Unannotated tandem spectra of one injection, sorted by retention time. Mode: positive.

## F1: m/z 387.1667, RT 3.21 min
No. m/z abundance
1 177.062 13
2 203.051 12
3 231.097 16
4 233.089 100
5 241.049 13
6 253.052 23
7 254.999 16
8 257.248 25
9 281.048 28
10 283.049 34
11 295.057 13
12 299.052 11
13 299.292 18
14 313.029 9
15 341.037 46
16 343.019 19
17 369.089 23
18 369.163 16

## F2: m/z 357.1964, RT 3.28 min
No. m/z abundance
1 195.025 7
2 203.058 25
3 217.130 5
4 223.057 22
5 241.051 6
6 253.043 7
7 267.000 8
8 268.998 23
9 269.020 13
10 269.092 6
11 283.039 5
12 299.028 6
13 299.283 5
14 311.049 7
15 311.111 10
16 329.201 17
17 330.201 10
18 357.197 100

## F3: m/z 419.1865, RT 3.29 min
No. m/z abundance
1 127.145 20
2 149.024 77
3 155.084 30
4 204.999 29
5 215.100 38
6 221.085 69
7 221.097 38
8 265.026 48
9 265.078 100
10 265.111 34
11 272.168 23
12 300.148 30
13 321.071 21
14 330.997 32
15 373.091 96
16 401.046 26
17 401.187 40
18 401.221 32

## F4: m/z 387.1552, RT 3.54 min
No. m/z abundance
1 155.082 7
2 177.065 18
3 189.090 9
4 189.125 7
5 217.121 9
6 233.090 100
7 241.053 11
8 253.051 11
9 254.002 8
10 257.247 12
11 281.050 8
12 282.052 6
13 283.050 21
14 299.034 12
15 299.302 6
16 341.026 25
17 369.090 18
18 387.149 34

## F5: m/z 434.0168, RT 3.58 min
No. m/z abundance
1 153.063 5
2 233.979 4
3 243.972 32
4 261.979 6
5 272.016 4
6 279.950 77
7 280.087 3
8 300.075 4
9 304.940 3
10 309.834 4
11 328.028 3
12 346.025 3
13 388.033 3
14 388.099 5
15 398.038 5
16 398.204 4
17 416.213 5
18 434.022 100

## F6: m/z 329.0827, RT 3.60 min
No. m/z abundance
1 98.984 14
2 127.087 23
3 155.082 74
4 173.092 32
5 174.992 17
6 226.156 34
7 229.219 11
8 237.063 9
9 241.052 17
10 254.153 62
11 265.128 10
12 271.075 9
13 271.263 63
14 283.066 21
15 293.116 16
16 293.132 12
17 311.135 100
18 312.157 9

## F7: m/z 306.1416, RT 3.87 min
No. m/z abundance
1 108.039 19
2 152.068 95
3 155.081 37
4 158.981 28
5 159.945 21
6 174.042 27
7 188.012 33
8 188.989 46
9 202.026 31
10 217.065 25
11 218.025 34
12 218.038 19
13 219.171 100
14 233.016 37
15 234.014 20
16 248.029 21
17 248.108 31
18 260.074 41

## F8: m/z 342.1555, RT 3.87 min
No. m/z abundance
1 210.015 36
2 225.962 48
3 237.920 20
4 250.022 24
5 251.979 18
6 252.012 17
7 253.009 27
8 254.005 29
9 254.028 30
10 255.011 24
11 265.993 50
12 284.010 19
13 296.003 47
14 296.040 21
15 296.068 22
16 301.045 26
17 324.153 35
18 342.154 100

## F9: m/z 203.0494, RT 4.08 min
No. m/z abundance
1 83.088 5
2 86.992 5
3 98.977 5
4 115.078 5
5 115.114 9
6 129.005 30
7 129.033 5
8 129.072 12
9 132.100 19
10 145.123 5
11 156.971 12
12 157.034 100
13 157.096 32
14 157.129 8
15 161.972 5
16 175.042 11
17 183.050 5
18 184.992 12

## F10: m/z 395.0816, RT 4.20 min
No. m/z abundance
1 230.149 14
2 248.090 17
3 278.946 22
4 291.006 31
5 297.024 34
6 304.983 32
7 306.998 18
8 307.032 25
9 311.154 32
10 311.170 43
11 315.157 14
12 337.036 18
13 341.159 24
14 349.096 36
15 359.181 33
16 377.015 31
17 377.090 30
18 395.085 100

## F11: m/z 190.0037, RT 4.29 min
No. m/z abundance
1 99.971 12
2 100.953 7
3 102.946 11
4 113.985 7
5 114.956 18
6 115.965 9
7 129.954 8
8 133.104 9
9 141.980 35
10 142.067 8
11 142.941 8
12 143.958 100
13 144.004 32
14 144.979 33
15 145.966 31
16 148.944 13
17 161.955 20
18 174.984 10

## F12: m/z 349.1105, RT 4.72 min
No. m/z abundance
1 84.959 7
2 173.012 100
3 221.081 9
4 257.038 9
5 260.987 6
6 260.998 19
7 261.036 4
8 261.052 4
9 261.067 11
10 302.955 4
11 303.012 9
12 303.052 9
13 303.096 5
14 303.129 10
15 312.974 4
16 313.181 4
17 331.146 4
18 349.105 7

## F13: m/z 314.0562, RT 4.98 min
No. m/z abundance
1 136.063 33
2 139.086 17
3 169.990 11
4 199.109 7
5 207.952 9
6 208.998 10
7 223.003 8
8 225.032 24
9 225.995 12
10 241.029 27
11 256.010 8
12 266.008 7
13 268.019 28
14 268.053 39
15 269.022 100
16 284.051 11
17 296.084 9
18 296.098 8

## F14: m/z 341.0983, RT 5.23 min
No. m/z abundance
1 207.033 5
2 224.985 7
3 253.052 27
4 253.091 7
5 253.150 5
6 264.926 5
7 271.056 5
8 283.063 19
9 285.273 5
10 295.046 12
11 295.066 15
12 295.136 5
13 298.878 5
14 313.083 5
15 321.047 10
16 323.019 8
17 323.103 7
18 341.099 100

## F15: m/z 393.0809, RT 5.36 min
No. m/z abundance
1 163.007 3
2 259.050 4
3 259.114 2
4 265.087 2
5 287.084 4
6 301.032 3
7 305.030 10
8 316.932 3
9 329.180 3
10 329.221 3
11 335.033 3
12 347.027 9
13 347.055 6
14 347.153 7
15 375.100 7
16 375.133 4
17 376.167 3
18 393.086 100

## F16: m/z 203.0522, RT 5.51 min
No. m/z abundance
1 86.995 5
2 98.978 2
3 115.076 2
4 115.112 7
5 129.004 27
6 129.070 5
7 145.123 4
8 147.079 3
9 155.973 2
10 156.959 7
11 157.036 100
12 157.122 5
13 161.096 4
14 161.974 4
15 175.044 11
16 183.053 4
17 184.993 4
18 185.042 2

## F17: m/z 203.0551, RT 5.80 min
No. m/z abundance
1 86.995 4
2 115.111 5
3 129.003 20
4 129.070 5
5 139.112 2
6 145.124 2
7 147.080 3
8 156.963 5
9 157.035 69
10 157.064 4
11 157.119 2
12 161.095 4
13 161.971 3
14 174.969 2
15 175.046 8
16 183.051 4
17 184.993 5
18 203.054 100

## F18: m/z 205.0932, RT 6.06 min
No. m/z abundance
1 114.983 4
2 128.948 2
3 131.000 3
4 141.067 5
5 144.081 2
6 146.060 13
7 146.970 3
8 149.024 26
9 149.132 4
10 158.974 22
11 159.005 5
12 159.032 7
13 159.092 3
14 159.140 4
15 159.976 13
16 186.990 4
17 188.071 100
18 205.097 27

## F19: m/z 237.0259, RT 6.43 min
No. m/z abundance
1 57.072 10
2 121.008 13
3 123.003 15
4 125.060 11
5 144.981 14
6 146.061 100
7 149.040 17
8 151.035 13
9 166.085 41
10 173.010 11
11 179.068 13
12 190.986 28
13 191.079 40
14 192.064 11
15 195.098 22
16 203.083 34
17 220.067 24
18 221.087 13

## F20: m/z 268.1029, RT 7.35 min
No. m/z abundance
1 136.061 43
2 159.987 3
3 166.081 3
4 167.090 7
5 180.066 7
6 195.100 5
7 204.084 7
8 209.921 3
9 222.038 3
10 222.085 5
11 222.130 6
12 225.107 3
13 226.109 8
14 250.087 4
15 250.125 5
16 250.138 3
17 251.970 7
18 268.103 100

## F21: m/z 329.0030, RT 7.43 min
No. m/z abundance
1 70.066 19
2 98.986 37
3 174.997 45
4 176.992 19
5 186.122 17
6 224.981 22
7 227.047 18
8 240.920 15
9 240.968 19
10 241.087 13
11 251.006 19
12 271.036 19
13 271.262 100
14 272.177 14
15 282.919 15
16 283.044 18
17 283.118 29
18 283.154 15

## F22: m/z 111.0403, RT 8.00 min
No. m/z abundance
1 55.057 10
2 69.073 100
3 93.074 6

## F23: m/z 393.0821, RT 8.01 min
No. m/z abundance
1 127.049 2
2 129.103 3
3 228.092 3
4 255.005 4
5 286.890 2
6 303.139 2
7 309.165 3
8 309.184 16
9 339.196 9
10 347.038 6
11 347.076 4
12 348.133 3
13 357.202 12
14 357.223 4
15 375.159 6
16 375.216 10
17 379.865 2
18 393.087 100

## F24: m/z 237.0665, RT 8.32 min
No. m/z abundance
1 121.007 8
2 123.003 14
3 136.076 10
4 144.981 7
5 146.060 100
6 149.041 17
7 151.035 11
8 164.070 10
9 166.086 46
10 174.055 8
11 179.066 13
12 190.984 15
13 191.080 34
14 192.066 12
15 195.098 20
16 202.052 8
17 203.082 29
18 220.061 14

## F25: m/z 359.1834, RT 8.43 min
No. m/z abundance
1 143.122 5
2 173.089 4
3 189.086 22
4 199.181 10
5 227.048 6
6 227.175 7
7 229.217 23
8 255.065 28
9 255.139 5
10 271.036 27
11 271.265 100
12 287.148 15
13 301.140 18
14 313.053 12
15 315.657 6
16 323.020 7
17 329.190 5
18 341.188 5

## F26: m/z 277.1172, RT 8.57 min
No. m/z abundance
1 86.061 19
2 125.075 17
3 136.075 64
4 142.939 11
5 143.002 29
6 146.970 12
7 160.953 35
8 160.966 11
9 161.092 12
10 173.014 79
11 188.986 100
12 221.119 30
13 231.005 25
14 231.061 20
15 231.115 79
16 249.122 46
17 259.113 27
18 259.244 15

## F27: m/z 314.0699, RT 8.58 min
No. m/z abundance
1 97.030 29
2 136.062 100
3 161.025 13
4 215.083 13
5 224.058 12
6 225.013 15
7 225.992 12
8 227.032 22
9 248.085 17
10 250.148 33
11 253.029 12
12 256.067 12
13 267.985 15
14 269.052 25
15 273.042 36
16 273.055 15
17 278.162 16
18 296.086 54

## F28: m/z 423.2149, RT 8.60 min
No. m/z abundance
1 86.098 43
2 129.102 41
3 171.112 71
4 173.093 51
5 188.068 40
6 203.104 51
7 260.119 47
8 276.175 40
9 279.132 55
10 294.145 91
11 329.151 60
12 331.029 39
13 348.165 30
14 405.157 32
15 405.225 45
16 406.123 54
17 406.149 56
18 414.210 100

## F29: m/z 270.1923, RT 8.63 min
No. m/z abundance
1 172.112 1
2 182.055 5
3 183.152 3
4 183.911 3
5 195.950 2
6 200.063 2
7 208.037 2
8 210.119 1
9 210.167 1
10 211.145 18
11 223.948 1
12 224.038 1
13 224.065 5
14 228.099 6
15 228.177 1
16 242.191 3
17 253.169 5
18 270.194 100

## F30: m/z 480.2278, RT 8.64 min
No. m/z abundance
1 129.066 30
2 129.105 31
3 189.087 52
4 199.072 35
5 216.092 45
6 244.089 55
7 299.166 100
8 300.174 32
9 301.117 38
10 372.155 34
11 396.177 35
12 414.195 51
13 416.203 43
14 442.707 35
15 458.178 46
16 458.210 30
17 471.213 66
18 480.232 60

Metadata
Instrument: TripleTOF 5600
This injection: run type: medium control; treatment: 1 M NaCl (optimal); material: culture medium; method: TripleTOF 5600+ positive, Phenyl-Hexyl nanoLC
Dataset: Untargeted Metabolomics of cell-free extracts from Aspergillus sydowii grown under low- and high-salt conditions
Tags: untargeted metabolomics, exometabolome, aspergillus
